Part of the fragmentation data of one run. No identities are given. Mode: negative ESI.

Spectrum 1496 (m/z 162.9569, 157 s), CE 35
(89.0240, 100) (74.9187, 18) (61.9880, 23) (60.9476, 19) (51.9928, 17)

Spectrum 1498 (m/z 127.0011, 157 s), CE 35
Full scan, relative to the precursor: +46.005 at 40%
(123.0073, 7) (79.9449, 7) (67.0173, 7) (59.0135, 100)

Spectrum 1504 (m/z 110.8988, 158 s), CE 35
(81.4608, 92) (78.7967, 100) (60.9743, 88) (53.1651, 99) (52.5580, 87)

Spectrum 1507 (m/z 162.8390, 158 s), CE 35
(162.8387, 100) (156.1492, 14) (97.1225, 17) (89.0239, 55) (76.8958, 17) (72.9264, 14) (61.9880, 21)

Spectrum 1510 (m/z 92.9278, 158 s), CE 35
(71.9999, 57) (65.0140, 100) (59.0134, 91)

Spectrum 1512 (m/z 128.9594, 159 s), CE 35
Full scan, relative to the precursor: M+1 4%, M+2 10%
(88.9627, 92) (75.9883, 100)

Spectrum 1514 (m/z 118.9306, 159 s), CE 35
(59.0135, 100)

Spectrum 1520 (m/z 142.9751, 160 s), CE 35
(81.1460, 1) (77.1028, 1) (65.1359, 1) (59.0135, 100) (55.2006, 1)

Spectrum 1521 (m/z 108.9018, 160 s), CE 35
(104.8676, 100) (99.3379, 93) (86.1361, 85) (76.3823, 85) (73.7931, 91) (71.7194, 91) (65.8135, 99)

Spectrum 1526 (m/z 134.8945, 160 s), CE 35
(134.8942, 11) (133.0151, 3) (107.0358, 2) (106.0279, 2) (99.9255, 4) (92.0251, 100) (68.0249, 1) (66.0094, 10) (65.0142, 24) (59.0134, 1)

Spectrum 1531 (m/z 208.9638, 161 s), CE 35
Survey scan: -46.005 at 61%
(150.2650, 7) (135.0308, 100) (117.7323, 7) (95.9411, 6) (93.4654, 6) (92.0251, 46) (66.4997, 7) (55.5130, 8)

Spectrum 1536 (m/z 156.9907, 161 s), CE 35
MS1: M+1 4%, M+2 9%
(59.0135, 100)

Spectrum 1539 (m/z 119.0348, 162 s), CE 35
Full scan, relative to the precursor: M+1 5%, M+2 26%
(59.0135, 100)

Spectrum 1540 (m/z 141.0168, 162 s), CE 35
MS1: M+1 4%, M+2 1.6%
(75.9899, 1) (69.0904, 1) (59.0135, 100)

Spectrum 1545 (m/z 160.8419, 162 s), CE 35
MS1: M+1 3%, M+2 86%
(160.8416, 100) (87.0084, 28) (71.0133, 23) (59.0134, 42)

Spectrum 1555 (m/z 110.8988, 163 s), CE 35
(100.2255, 94) (93.8174, 80) (93.1547, 83) (89.3341, 86) (77.5760, 79) (73.9747, 80) (64.2074, 100) (63.5663, 81) (60.1733, 76) (59.2499, 100) (58.4070, 87) (51.2280, 83)

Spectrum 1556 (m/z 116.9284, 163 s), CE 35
(116.9282, 60) (99.9254, 100) (72.0850, 10) (59.0134, 32)

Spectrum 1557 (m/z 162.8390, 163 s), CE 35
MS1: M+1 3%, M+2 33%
(162.8386, 100) (142.0952, 19) (89.0239, 47) (87.0131, 21) (86.0058, 21) (79.0086, 23) (70.0237, 21) (65.9940, 24) (63.0463, 25) (61.9879, 35)

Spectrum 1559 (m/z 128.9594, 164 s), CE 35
(125.4640, 100) (122.1460, 92) (107.7982, 81) (103.5430, 85) (92.8823, 78) (73.7249, 90) (54.4521, 70)

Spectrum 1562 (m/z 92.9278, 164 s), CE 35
(79.1795, 52) (71.9942, 60) (69.6356, 54) (66.7188, 55) (65.0140, 100) (59.5595, 63) (59.0135, 82) (58.7670, 54) (57.8502, 60) (57.4652, 53) (53.3882, 66) (53.2491, 60)

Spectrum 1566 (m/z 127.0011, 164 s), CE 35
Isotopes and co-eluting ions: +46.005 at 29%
(108.3986, 9) (89.0320, 7) (82.7168, 8) (75.4112, 8) (72.1285, 7) (66.8788, 8) (62.2254, 7) (60.5241, 7) (59.6486, 8) (59.0135, 100) (57.9358, 8) (55.5095, 8) (55.4348, 8)

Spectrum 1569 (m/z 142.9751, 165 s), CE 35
(138.7694, 1) (131.1433, 1) (102.6089, 1) (95.3861, 2) (81.5876, 1) (72.7801, 1) (71.7898, 1) (59.4814, 1) (59.0135, 100)

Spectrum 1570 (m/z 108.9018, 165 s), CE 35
(99.0085, 100) (92.3022, 91) (81.5749, 91) (64.3045, 97) (62.3130, 97) (61.4677, 88) (58.3054, 95) (53.0250, 86)

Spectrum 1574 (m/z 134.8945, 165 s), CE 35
(134.8943, 14) (133.0149, 3) (107.0356, 2) (106.0278, 2) (99.9253, 6) (92.0251, 100) (90.9545, 1) (66.0094, 8) (65.0142, 24) (59.0134, 2)

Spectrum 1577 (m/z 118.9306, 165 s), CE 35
(59.0135, 100)

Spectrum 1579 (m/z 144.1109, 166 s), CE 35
(144.1102, 68) (117.0558, 52) (116.0492, 56) (63.9741, 48) (60.0168, 100)

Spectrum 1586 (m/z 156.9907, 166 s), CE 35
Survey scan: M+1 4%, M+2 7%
(59.0135, 100)

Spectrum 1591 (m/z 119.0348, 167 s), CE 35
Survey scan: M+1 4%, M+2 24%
(59.0135, 100)

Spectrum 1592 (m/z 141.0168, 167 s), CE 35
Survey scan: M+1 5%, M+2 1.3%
(59.0135, 100)

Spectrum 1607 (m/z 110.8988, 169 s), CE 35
(70.8997, 86) (60.0645, 96) (51.0650, 100)

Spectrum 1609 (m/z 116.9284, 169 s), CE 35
(116.9282, 67) (99.9254, 100) (74.0070, 16) (73.0290, 28) (59.0134, 55)

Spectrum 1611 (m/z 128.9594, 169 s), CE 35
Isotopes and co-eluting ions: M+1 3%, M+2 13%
(124.8559, 91) (72.9883, 99) (57.0342, 100)

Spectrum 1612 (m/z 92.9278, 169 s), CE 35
(77.9771, 40) (65.9981, 35) (65.0141, 100) (64.9760, 34) (62.0766, 35) (59.0134, 65)

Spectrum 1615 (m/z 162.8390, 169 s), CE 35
(162.8385, 100) (89.5178, 47) (86.4720, 57) (82.9718, 56) (81.3720, 55) (77.3781, 57) (70.6291, 63) (59.0134, 73) (57.1370, 51) (56.4065, 60) (55.6575, 45) (55.5075, 54) (53.3288, 51)

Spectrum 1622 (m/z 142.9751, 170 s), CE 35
(121.0266, 2) (59.0135, 100) (50.0348, 1)

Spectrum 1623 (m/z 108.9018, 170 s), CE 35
(99.8611, 86) (89.4939, 90) (83.8621, 82) (77.2644, 82) (67.8972, 100) (66.2608, 84) (61.4980, 82) (60.6783, 93) (55.4333, 82) (55.3841, 82)

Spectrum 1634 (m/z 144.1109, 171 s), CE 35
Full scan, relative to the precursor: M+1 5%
(144.1104, 100) (100.0760, 64) (98.0331, 33) (83.0497, 77) (82.0293, 72) (60.0168, 36) (54.0569, 33)

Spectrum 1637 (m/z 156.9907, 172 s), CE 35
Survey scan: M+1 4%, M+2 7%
(59.0135, 100)

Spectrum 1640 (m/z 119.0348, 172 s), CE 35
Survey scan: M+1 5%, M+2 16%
(59.0135, 100)

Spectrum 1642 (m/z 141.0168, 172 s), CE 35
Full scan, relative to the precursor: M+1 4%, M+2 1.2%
(94.1250, 1) (92.9553, 1) (80.7379, 1) (77.2297, 1) (67.6423, 1) (59.0135, 100) (55.1164, 1) (53.3231, 1)

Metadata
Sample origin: Vibrio cholerae
Acquired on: Thermo Fusion Orbitrap
Material: bacterial cells
Method: hilic neg
Strain: N16961 background
This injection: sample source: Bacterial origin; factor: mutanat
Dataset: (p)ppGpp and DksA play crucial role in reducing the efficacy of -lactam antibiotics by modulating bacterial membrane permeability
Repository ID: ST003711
